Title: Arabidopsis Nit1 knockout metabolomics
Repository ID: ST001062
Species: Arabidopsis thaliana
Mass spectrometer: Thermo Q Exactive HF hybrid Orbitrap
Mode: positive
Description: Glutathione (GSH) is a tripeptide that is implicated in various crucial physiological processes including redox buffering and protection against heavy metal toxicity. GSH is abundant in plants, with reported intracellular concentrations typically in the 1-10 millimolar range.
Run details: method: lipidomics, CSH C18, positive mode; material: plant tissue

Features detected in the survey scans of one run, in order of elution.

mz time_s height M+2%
722.7033 528 5.6e5 -
543.4931 528 7.3e5 -
214.0742 529 5.8e5 -
1016.8468 529 1.5e6 -
828.7008 529 9.7e5 -
811.6964 529 7.5e5 -
860.7336 530 2.4e6 -
191.0706 530 1.1e6 -
782.6470 530 1.0e6 -
1021.8013 530 9.7e5 37
829.7032 530 9.5e5 -
285.0100 530 5.4e5 -
395.3677 530 5.8e5 -
264.0693 531 5.4e6 -
263.5698 531 5.4e6 -
1082.3135 531 5.0e6 66
865.6892 531 4.8e6 -
1081.3099 531 3.7e6 -
264.3191 531 3.5e6 -
263.8288 531 3.5e6 -
264.0784 531 3.4e6 -
263.5789 531 3.3e6 -
1057.3480 531 3.2e6 -
1105.3105 531 3.1e6 99
1057.3992 531 2.5e6 -
1124.3779 531 2.2e6 96
264.3282 531 2.0e6 -
1040.2747 531 1.9e6 76
1039.2770 531 1.8e6 -
1055.4697 531 1.4e6 -
414.2702 531 8.1e5 -
1112.3621 531 7.8e5 -
722.6660 531 7.4e5 -
1055.5068 531 7.2e5 -
167.0341 531 6.3e5 -
862.7411 531 6.0e5 -
1096.3260 531 5.9e5 -
1110.3628 531 5.6e5 -
225.0431 531 5.4e5 -
866.7290 532 2.3e6 20
871.6795 532 1.1e6 -
652.6395 532 1.1e6 -
304.2131 532 8.9e5 -
212.0743 532 5.4e5 -
214.0994 534 7.8e5 -
806.6284 535 2.4e6 18
397.3835 535 2.1e6 -
708.6301 535 1.5e6 16
713.5858 535 8.6e5 -
599.5045 535 6.8e5 -
920.7713 535 1.6e6 27
913.6697 535 1.2e6 29
962.8194 535 8.0e5 23
882.7350 535 6.3e5 -
919.7514 535 5.7e5 -
764.6357 535 8.8e5 -
214.1020 536 1.5e6 -
543.4934 536 5.6e5 -
704.6354 538 4.2e6 16
614.5886 538 6.0e5 -
901.7421 538 7.4e5 21
413.2668 539 2.2e6 -
798.7136 539 8.1e5 25
226.9516 539 7.2e5 -
436.3426 539 5.3e5 -
896.7870 539 5.3e5 -
744.6670 539 1.1e6 15
611.5562 539 1.0e6 -
216.9231 539 6.3e5 -
214.0786 540 1.6e6 -
214.0804 540 1.6e6 -
236.0736 540 1.1e6 -
1016.8452 542 4.0e6 29
1021.8002 542 2.0e6 28
746.0025 542 1.1e6 -
279.1528 542 9.7e5 -
684.6298 542 7.9e5 -
814.6541 542 8.0e5 26
214.1019 543 1.3e6 -
216.0949 543 9.6e5 -
756.7028 544 3.4e6 19
956.8077 544 7.7e5 21
686.6459 545 2.5e6 -
688.6610 546 2.3e6 -
268.3003 546 1.8e6 -
1115.3020 546 1.1e6 68
479.3932 546 8.6e5 -
413.3783 546 8.2e5 -
1043.8412 546 7.8e5 -
258.0980 546 7.5e5 -
706.6504 546 6.3e5 -
712.6613 546 6.0e5 -
763.6766 546 2.5e6 23
747.6082 546 1.0e6 -
807.6687 546 8.9e5 -
1114.3012 546 8.8e5 -
1038.8869 546 6.0e5 -
236.1679 547 2.2e6 -
232.1199 547 1.6e6 -
786.8073 547 8.1e5 -
159.1171 547 6.4e5 -
778.7048 547 5.6e5 -
163.1483 548 1.7e6 -
257.2267 548 1.5e6 -
353.3208 548 1.3e6 -
313.2894 548 1.2e6 -
423.3992 548 1.2e6 -
464.4340 548 8.2e5 -
161.1326 548 8.0e5 -
147.1170 548 7.8e5 -
435.3992 548 6.0e5 -
341.3208 548 4.5e6 -
327.3050 548 3.6e6 -
449.4147 548 3.4e6 -
217.1953 548 3.3e6 -
259.2423 548 2.6e6 -
189.1640 548 2.6e6 -
381.3520 548 2.6e6 -
191.1796 548 2.4e6 -
273.2580 548 2.1e6 -
531.4931 548 2.0e6 -
231.2109 548 1.9e6 -
245.2268 548 1.8e6 -
339.3052 548 1.3e6 -
355.3366 548 1.3e6 -
271.2425 548 1.3e6 -
137.1327 548 1.2e6 -
407.3677 548 1.2e6 -
557.5090 548 1.0e6 -
747.6814 548 1.0e6 -
529.4776 548 8.9e5 -
758.5440 548 8.8e5 -
559.5241 548 8.6e5 -
785.1377 548 8.5e5 -
491.4620 548 7.5e5 -
461.4148 548 7.0e5 -
585.5403 548 5.7e5 -
545.5089 548 5.2e6 -
477.4461 548 4.2e6 -
409.3834 548 4.1e6 -
395.3678 548 4.1e6 -
805.6625 548 4.0e6 -
196.4365 548 3.8e6 -
811.7445 548 3.5e6 -
149.1327 548 3.4e6 -
421.3835 548 2.8e6 -
741.6173 548 2.8e6 -
205.1954 548 2.6e6 -
599.5558 548 2.4e6 -
203.1797 548 2.3e6 -
285.2581 548 2.1e6 -
667.6184 548 2.0e6 -
744.6674 548 1.7e6 -
177.1640 548 1.7e6 -
463.4303 548 1.4e6 -
325.2895 548 1.4e6 -
517.4775 548 1.3e6 -
475.4306 548 1.3e6 -
489.4461 548 1.3e6 -
813.7677 548 1.2e6 -
758.5582 548 1.2e6 -
812.2883 548 1.2e6 -
188.0549 548 1.1e6 -
786.6552 548 1.1e6 -
393.3521 548 1.0e6 -
736.6609 548 9.5e5 -
187.4209 548 9.5e5 -
299.2738 548 9.0e5 -
287.2737 548 8.8e5 -
197.4187 548 8.3e5 -
350.2548 548 7.3e5 -
759.5091 548 6.9e5 -
813.3456 548 6.8e5 -
121.1013 548 6.6e5 -
175.1483 548 6.5e5 -
123.1169 548 6.5e5 -
857.6759 548 6.4e5 -
329.3210 548 6.1e5 -
187.4258 548 5.7e5 -
613.5715 549 1.7e6 -
543.4930 549 9.2e5 -
439.3939 549 1.9e6 -
135.1169 549 1.4e6 -
219.2110 549 8.3e5 -
367.3365 549 8.2e5 -
532.4966 549 8.0e5 -
218.1987 549 5.8e5 -
995.3329 550 2.6e6 54
994.3308 550 2.3e6 -
847.6486 550 1.5e6 49
129.1024 550 5.5e5 -
864.6335 551 2.3e6 22
214.0804 551 1.5e6 -
1008.8390 551 6.8e5 -
214.1019 552 1.2e6 -
214.1057 552 5.5e5 -
706.6509 553 6.1e5 -
413.2667 553 2.0e6 -
324.2174 553 1.6e6 -
1155.3271 554 3.2e6 99
